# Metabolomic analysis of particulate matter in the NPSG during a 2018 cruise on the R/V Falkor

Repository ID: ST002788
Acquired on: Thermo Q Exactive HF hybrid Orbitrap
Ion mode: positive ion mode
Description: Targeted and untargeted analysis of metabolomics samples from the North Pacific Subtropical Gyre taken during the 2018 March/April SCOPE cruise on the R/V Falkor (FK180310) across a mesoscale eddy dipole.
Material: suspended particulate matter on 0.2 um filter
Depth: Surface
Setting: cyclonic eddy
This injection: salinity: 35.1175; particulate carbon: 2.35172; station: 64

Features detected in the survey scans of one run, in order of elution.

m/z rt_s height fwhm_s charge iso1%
158.093 994 6.6e4 37 - -
167.071 996 4.6e4 91 - -
147.117 997 4.3e4 120 - -
142.048 998 4.5e4 124 - -
241.019 999 1.8e5 276 - -
143.070 1000 4.7e4 184 - -
313.144 1000 4.3e4 67 - -
437.997 1001 5.5e4 161 - -
238.115 1002 1.5e5 41 - -
341.196 1002 4.4e4 127 - -
220.118 1004 4.7e4 34 - -
179.054 1004 4.5e4 30 - -
227.018 1005 1.7e5 324 - -
314.998 1005 1.5e5 327 - -
130.098 1006 8.0e4 41 - -
134.999 1007 5.1e4 57 - -
219.109 1007 4.9e4 41 - -
126.035 1007 4.4e4 312 - -
176.116 1008 7.0e4 40 - -
116.989 1008 4.4e4 8 - -
83.050 1010 4.3e4 40 - -
167.154 1013 4.6e4 122 - -
185.026 1014 6.9e4 321 - -
128.954 1015 2.1e5 4 - -
62.983 1015 1.4e5 5 - -
267.977 1017 4.4e4 58 - -
245.139 1022 4.7e4 118 - -
95.050 1023 8.5e4 186 - -
352.233 1023 4.6e4 186 - -
112.087 1024 4.7e4 160 - -
108.081 1024 4.5e4 21 - -
231.983 1027 2.3e5 273 - -
140.082 1032 5.2e4 25 - -
240.022 1035 1.7e5 251 - -
110.009 1035 6.0e4 201 - -
414.981 1042 4.4e4 121 - -
138.028 1044 9.0e4 248 - -
233.981 1045 7.1e4 239 - -
257.933 1046 4.6e4 19 - -
269.175 1047 4.2e4 75 - -
201.039 1048 1.6e5 326 - -
352.981 1048 5.6e4 271 - -
408.223 1048 5.2e4 104 - -
314.002 1049 1.6e5 324 - -
242.020 1050 5.9e4 236 - -
83.015 1051 3.6e5 346 - -
134.999 1052 6.1e4 96 - -
118.123 1052 5.3e4 327 - -
216.006 1053 7.1e4 188 - -
142.002 1058 1.2e5 289 - -
112.062 1058 4.3e4 10 - -
114.956 1059 1.3e5 286 - -
85.077 1063 1.1e5 28 - -
160.013 1064 1.4e5 262 - -
116.989 1064 5.8e4 84 - -
284.988 1065 8.9e4 242 - -
157.980 1067 1.1e5 283 - -
411.989 1069 5.2e4 50 - -
190.957 1072 9.7e4 231 - -
60.065 1073 8.3e4 90 - -
173.993 1077 1.4e5 262 - -
367.094 1077 1.1e5 46 - -
159.016 1078 1.2e5 284 - -
179.054 1079 5.3e4 27 - -
128.954 1080 1.6e5 4 - -
62.983 1080 1.6e5 4 - -
309.041 1081 9.4e4 96 - -
114.092 1083 3.7e5 65 - -
101.028 1083 7.2e4 221 - -
112.051 1083 5.5e4 350 - -
397.972 1083 4.5e4 97 - -
157.029 1084 1.2e5 206 - -
212.986 1084 5.2e4 124 - -
240.998 1087 1.1e5 292 - -
128.020 1088 8.0e4 175 - -
101.071 1088 6.7e4 175 - -
123.965 1088 4.7e4 194 - -
130.933 1094 8.7e4 143 - -
199.006 1096 1.3e5 324 - -
192.062 1096 9.3e4 61 - -
142.055 1097 2.2e5 352 - -
140.082 1097 6.3e4 79 - -
253.965 1098 7.7e4 98 - -
144.052 1099 4.8e4 300 - -
120.033 1104 6.8e4 152 - -
176.026 1106 8.1e4 244 - -
83.018 1112 6.2e4 331 - -
98.995 1114 8.6e4 320 - -
180.045 1115 3.2e5 356 - -
239.985 1115 1.2e5 113 - -
238.988 1115 1.0e5 134 - -
171.960 1115 8.0e4 249 - -
290.269 1120 4.5e4 42 - -
125.987 1124 5.9e4 192 - -
98.991 1124 4.7e4 37 - -
182.024 1126 1.4e5 301 - -
142.048 1127 4.5e4 109 - -
328.978 1129 6.3e4 137 - -
101.985 1131 8.8e4 293 - -
143.030 1134 1.6e5 267 - -
132.966 1134 1.1e5 147 - -
91.543 1134 5.9e4 133 - -
140.997 1135 8.6e4 244 - -
99.532 1135 7.3e4 88 - -
165.064 1137 7.2e4 14 - -
156.983 1141 9.9e4 265 - -
153.033 1147 1.1e5 286 - -
140.082 1147 6.1e4 41 - -
238.951 1147 5.0e4 79 - -
167.013 1149 1.0e5 191 - -
104.908 1149 4.8e4 191 - -
237.988 1150 2.4e5 242 - -
152.036 1150 8.6e4 298 - -
182.078 1152 7.1e4 118 - -
303.959 1152 5.4e4 49 - -
177.055 1152 4.8e4 208 - -
118.035 1153 3.8e5 290 1 15
236.954 1158 1.2e5 55 - -
237.954 1158 5.3e4 57 - -
116.002 1159 3.0e5 298 - -
225.984 1159 5.2e4 56 - -
198.009 1161 1.1e5 326 - -
302.925 1161 9.0e4 30 - -
328.905 1161 4.4e4 22 - -
304.923 1161 4.3e4 23 - -
221.024 1162 1.6e5 66 - -
368.897 1162 7.5e4 19 - -
223.021 1164 4.7e4 36 - -
195.975 1165 2.1e5 63 - -
154.948 1165 1.1e5 48 - -
222.024 1165 5.5e4 18 - -
223.987 1166 1.5e5 68 - -
179.997 1166 1.2e5 58 - -
165.064 1166 5.7e4 5 - -
239.965 1166 5.6e4 62 - -
181.995 1166 4.3e4 15 - -
219.990 1168 3.4e5 20 - -
80.980 1168 2.6e5 29 - -
178.963 1168 1.8e5 22 - -
98.991 1168 1.7e5 23 - -
222.953 1168 1.7e5 16 - -
175.119 1168 1.4e5 33 - -
196.974 1168 9.5e4 15 - -
267.977 1168 8.8e4 44 - -
223.954 1168 5.3e4 11 - -
179.964 1168 5.1e4 9 - -
184.181 1168 4.9e4 16 - -
82.978 1168 4.4e4 11 - -
220.920 1169 2.1e5 18 - -
180.960 1169 5.7e4 12 - -
150.001 1169 8.4e4 23 - -
614.790 1169 5.9e4 10 - -
194.941 1169 4.6e4 12 - -
261.946 1170 1.1e5 15 - -
245.969 1170 1.0e5 14 - -
221.987 1170 9.9e4 19 - -
289.959 1170 6.7e4 20 - -
122.072 1170 6.0e4 198 - -
260.912 1171 2.3e5 21 - -
218.956 1171 2.0e5 17 - -
140.017 1171 1.3e5 29 - -
148.967 1171 1.1e5 20 - -
288.924 1171 1.0e5 23 - -
165.031 1171 9.0e4 25 - -
220.990 1171 8.4e4 20 - -
219.956 1171 6.2e4 12 - -
220.953 1171 5.4e4 10 - -
300.905 1172 1.2e5 29 - -
123.010 1172 1.1e5 41 - -
285.961 1172 6.0e4 14 - -
204.942 1173 5.6e4 15 - -
376.878 1174 1.4e5 31 - -
179.011 1174 5.4e4 10 - -
343.173 1174 4.5e4 8 - -
186.912 1174 4.3e4 7 - -
160.965 1175 3.3e5 58 - -
174.947 1175 1.1e5 29 - -
206.915 1175 6.8e4 13 - -
177.977 1175 6.3e4 8 - -
150.092 1175 5.3e4 11 - -
84.912 1175 4.3e4 10 - -
149.117 1176 1.0e5 25 - -
310.906 1176 1.0e5 14 - -
83.537 1176 9.4e4 8 - -
327.142 1176 7.1e4 12 - -
385.184 1176 4.3e4 9 - -
416.871 1177 3.6e5 28 - -
418.869 1177 9.5e4 23 - -
498.820 1177 7.7e4 7 - -
267.121 1177 7.7e4 14 - -
655.780 1177 4.6e4 6 - -
165.012 1178 2.2e5 23 - -
286.924 1178 1.7e5 21 - -
329.157 1178 1.1e5 33 - -
549.817 1178 9.9e4 4 - -
458.828 1178 8.9e4 14 - -
366.877 1178 8.0e4 13 - -
327.918 1178 4.6e4 8 - -
163.978 1178 1.5e5 37 - -
326.884 1178 1.4e5 27 - -
392.856 1178 1.2e5 19 - -
341.158 1178 6.6e4 18 - -
352.896 1179 1.2e5 19 - -
121.966 1179 1.0e5 172 - -
190.924 1179 8.8e4 9 - -
456.864 1179 5.5e4 10 - -
84.064 1179 5.4e4 6 - -
95.048 1179 5.2e4 10 - -
327.179 1179 4.4e4 16 - -
60.056 1180 1.0e5 29 - -
152.128 1180 6.3e4 28 - -
249.185 1180 5.8e4 9 - -
80.949 1181 1.3e5 20 - -
283.116 1181 8.6e4 21 - -
164.921 1181 6.5e4 15 - -
81.045 1181 6.3e4 5 - -
399.200 1181 5.2e4 9 - -
482.843 1182 2.7e5 27 - -
129.031 1182 1.2e5 14 - -
187.978 1182 7.9e4 22 - -
214.939 1183 2.6e5 55 - -
548.815 1183 2.2e5 32 - -
129.062 1183 1.2e5 11 - -
564.792 1183 7.1e4 18 - -
158.154 1183 6.9e4 6 - -
95.049 1183 6.9e4 12 - -
403.872 1183 6.8e4 9 - -
122.072 1183 6.5e4 6 - -
334.865 1184 3.1e5 30 - -
242.914 1184 2.9e5 31 - -
294.952 1184 2.1e5 32 - -
188.948 1184 1.3e5 26 - -
484.841 1184 8.7e4 16 - -
211.095 1184 8.5e4 16 - -
158.027 1185 1.3e5 191 - -
334.186 1185 9.5e4 4 - -
269.136 1185 8.7e4 22 - -
128.817 1185 8.7e4 14 - -
480.849 1185 6.2e4 9 - -
374.891 1185 5.9e4 10 - -
229.950 1186 2.3e5 33 - -
83.038 1186 1.6e5 7 - -
188.948 1186 1.1e5 33 - -
216.086 1186 8.7e4 72 - -
186.912 1186 8.1e4 9 - -
142.967 1186 6.2e4 11 - -
588.807 1187 1.2e5 34 - -
271.115 1187 9.4e4 33 - -
253.932 1187 7.1e4 7 - -
313.997 1187 6.8e4 20 - -
90.092 1187 6.2e4 24 - -
418.847 1187 1.2e5 13 - -
189.958 1187 1.2e5 36 - -
524.813 1187 1.2e5 16 - -
417.872 1187 9.8e4 29 - -
239.089 1187 6.2e4 9 - -
292.876 1188 3.0e5 39 - -
227.971 1188 1.5e5 45 - -
90.526 1188 1.4e5 25 - -
647.779 1188 1.1e5 5 - -
608.795 1188 9.7e4 14 - -
373.895 1188 7.9e4 9 - -
540.347 1188 7.4e4 7 - -
497.831 1189 1.5e5 46 - -
812.803 1189 1.3e5 6 - -
398.841 1189 1.3e5 10 - -
254.914 1189 1.1e5 28 - -
393.865 1189 9.4e4 6 - -
295.152 1189 8.8e4 6 - -
266.929 1190 3.2e5 57 - -
276.196 1190 9.9e4 13 - -
689.770 1190 8.6e4 10 - -
760.750 1190 7.6e4 11 - -
637.783 1191 2.9e5 49 - -
334.899 1191 1.9e5 53 - -
91.543 1191 9.1e4 19 - -
593.807 1191 7.7e4 7 - -
254.932 1192 2.5e5 35 - -
483.844 1192 1.0e5 21 - -
594.833 1192 8.0e4 13 - -
220.920 1192 7.6e4 6 - -
440.829 1193 3.1e5 34 - -
231.116 1193 1.9e5 13 - -
121.967 1193 1.3e5 4 - -
467.848 1193 1.2e5 12 - -
86.061 1193 9.8e4 13 - -
554.816 1193 9.7e4 14 - -
119.090 1193 9.5e4 6 - -
341.158 1193 7.7e4 7 - -
352.876 1194 1.9e5 41 - -
227.313 1194 1.6e5 22 - -
770.813 1194 1.4e5 8 - -
383.369 1194 1.0e5 7 - -
129.031 1195 2.8e5 12 - -
624.329 1195 9.9e4 5 - -
235.850 1195 9.0e4 20 - -
128.877 1195 1.9e5 15 - -
413.861 1195 1.4e5 12 - -
455.865 1195 1.3e5 10 - -
604.317 1195 1.2e5 12 - -
615.798 1195 1.0e5 23 - -
506.874 1195 1.0e5 9 - -
392.855 1196 7.6e4 8 - -
99.056 1197 8.5e4 9 - -
532.814 1198 3.3e5 71 - -
228.941 1198 1.6e5 50 - -
128.876 1198 1.4e5 18 - -
393.864 1198 1.4e5 4 - -
591.858 1198 1.2e5 16 - -
188.128 1198 1.1e5 4 - -
294.913 1198 1.0e5 17 - -
64.987 1198 1.0e5 33 - -
233.992 1198 9.2e4 22 - -
832.313 1198 9.0e4 12 - -
604.815 1198 8.6e4 6 - -
113.071 1198 8.2e4 71 - -
311.147 1199 1.2e5 20 - -
145.986 1199 9.6e4 8 - -
438.865 1200 3.0e5 50 - -
610.803 1200 1.8e5 33 - -
823.294 1200 1.6e5 8 - -
622.358 1200 1.5e5 13 - -
529.356 1200 1.2e5 14 - -
442.863 1201 2.9e5 48 - -
129.061 1201 1.8e5 27 - -
837.728 1201 1.3e5 4 - -
237.110 1201 1.2e5 15 - -
647.779 1201 1.1e5 11 - -
60.056 1201 1.0e5 22 - -
783.776 1201 1.0e5 5 - -
780.837 1201 8.9e4 6 - -
74.061 1202 2.1e5 59 - -
721.777 1202 1.6e5 4 - -
792.293 1202 1.4e5 11 - -
644.840 1202 1.4e5 14 - -
654.779 1202 1.4e5 31 - -
835.757 1202 1.3e5 5 - -
315.907 1202 1.3e5 17 - -
202.917 1202 1.2e5 4 - -
678.815 1202 1.2e5 16 - -
165.071 1202 1.1e5 10 - -
83.039 1202 1.0e5 18 - -
805.759 1202 9.5e4 4 - -
293.136 1202 7.4e4 9 - -
478.340 1203 1.2e5 36 - -
111.056 1203 1.0e5 12 - -
625.794 1204 3.3e5 25 - -
426.850 1204 2.6e5 38 - -
666.318 1204 1.7e5 6 - -
84.056 1204 1.1e5 39 - -
128.916 1204 9.2e4 7 - -
848.716 1204 1.5e5 19 - -
824.765 1204 1.3e5 7 - -
514.834 1204 1.0e5 6 - -
827.736 1204 9.1e4 10 - -
129.333 1205 4.1e5 13 - -
454.843 1205 2.4e5 29 - -
85.077 1205 2.3e5 4 - -
689.771 1205 2.2e5 15 - -
83.536 1205 1.3e5 29 - -
128.817 1205 1.1e5 13 - -
547.833 1205 1.1e5 7 - -
60.045 1206 2.9e5 61 - -
444.855 1207 3.3e5 30 - -
677.775 1207 1.7e5 41 - -
542.317 1207 1.5e5 27 - -
98.072 1207 1.5e5 27 - -
478.839 1207 1.1e5 27 - -
613.838 1207 1.0e5 7 - -
227.316 1208 1.5e5 7 - -
790.322 1208 1.3e5 13 - -
348.878 1208 1.3e5 41 - -
537.875 1209 1.6e5 13 - -
510.852 1209 1.6e5 21 - -
664.786 1209 1.1e5 10 - -
393.864 1210 1.8e5 12 - -
697.822 1211 1.8e5 5 - -
664.350 1211 1.7e5 21 - -
748.332 1211 1.6e5 15 - -
750.303 1211 1.2e5 23 - -
94.546 1211 4.0e5 18 - -
536.840 1211 1.8e5 6 - -
84.964 1211 1.6e5 40 - -
834.285 1211 1.1e5 17 - -
467.848 1211 1.1e5 18 - -
358.854 1212 2.1e5 28 - -
781.803 1212 1.7e5 9 - -
571.347 1212 1.3e5 13 - -
845.770 1212 1.2e5 14 - -
254.914 1212 9.2e4 4 - -
374.892 1213 2.0e5 33 - -
677.312 1213 1.9e5 10 - -
236.072 1213 1.8e5 33 - -
820.290 1213 1.0e5 6 - -
315.907 1214 1.4e5 10 - -
569.813 1214 1.1e5 8 - -
480.821 1215 3.8e5 61 - -
586.785 1215 2.5e5 68 - -
761.793 1215 1.7e5 11 - -
832.814 1215 1.0e5 7 - -
